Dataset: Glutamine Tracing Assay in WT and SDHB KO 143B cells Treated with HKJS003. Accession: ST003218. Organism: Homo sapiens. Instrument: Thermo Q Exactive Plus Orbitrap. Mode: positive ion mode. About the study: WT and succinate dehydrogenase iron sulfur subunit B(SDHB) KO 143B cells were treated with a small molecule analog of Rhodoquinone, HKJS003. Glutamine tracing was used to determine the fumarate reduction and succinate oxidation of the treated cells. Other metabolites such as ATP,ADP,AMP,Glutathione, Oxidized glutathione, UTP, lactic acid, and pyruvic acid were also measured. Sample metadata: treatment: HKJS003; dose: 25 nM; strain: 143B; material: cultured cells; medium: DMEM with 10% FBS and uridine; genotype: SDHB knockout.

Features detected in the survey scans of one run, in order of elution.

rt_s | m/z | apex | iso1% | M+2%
749 | 234.185 | 4.1e4 | - | -
749 | 237.185 | 4.0e4 | - | -
749 | 163.123 | 3.9e4 | - | -
749 | 196.133 | 3.3e4 | - | -
749 | 213.094 | 3.2e4 | - | -
749 | 117.960 | 2.9e4 | - | -
750 | 96.081 | 4.2e5 | - | -
750 | 366.041 | 2.3e5 | - | -
750 | 327.094 | 1.7e5 | - | -
750 | 304.066 | 1.6e5 | - | -
750 | 360.033 | 1.3e5 | - | -
750 | 388.023 | 5.7e4 | - | -
750 | 464.018 | 4.7e4 | - | -
750 | 325.087 | 4.1e4 | - | -
750 | 259.190 | 3.9e4 | - | -
750 | 148.119 | 3.8e4 | - | -
750 | 130.050 | 3.8e4 | - | -
750 | 197.154 | 3.7e4 | - | -
752 | 367.135 | 4.0e5 | - | -
752 | 218.186 | 2.4e5 | - | -
752 | 255.098 | 2.1e5 | - | -
752 | 331.108 | 9.2e4 | - | -
752 | 328.090 | 9.2e4 | - | -
752 | 276.071 | 7.0e4 | - | -
752 | 332.104 | 6.6e4 | - | -
752 | 350.072 | 6.5e4 | - | -
752 | 348.073 | 5.9e4 | - | -
752 | 353.089 | 5.8e4 | - | -
752 | 432.257 | 5.2e4 | - | -
752 | 329.101 | 5.1e4 | - | -
752 | 326.091 | 5.0e4 | - | -
752 | 336.087 | 4.6e4 | - | -
752 | 194.045 | 4.5e4 | - | -
752 | 372.152 | 4.4e4 | - | -
752 | 142.142 | 4.3e4 | - | -
752 | 143.118 | 4.2e4 | - | -
752 | 526.432 | 4.1e4 | - | -
752 | 175.090 | 3.7e4 | - | -
752 | 216.160 | 3.4e4 | - | -
752 | 188.176 | 3.3e4 | - | -
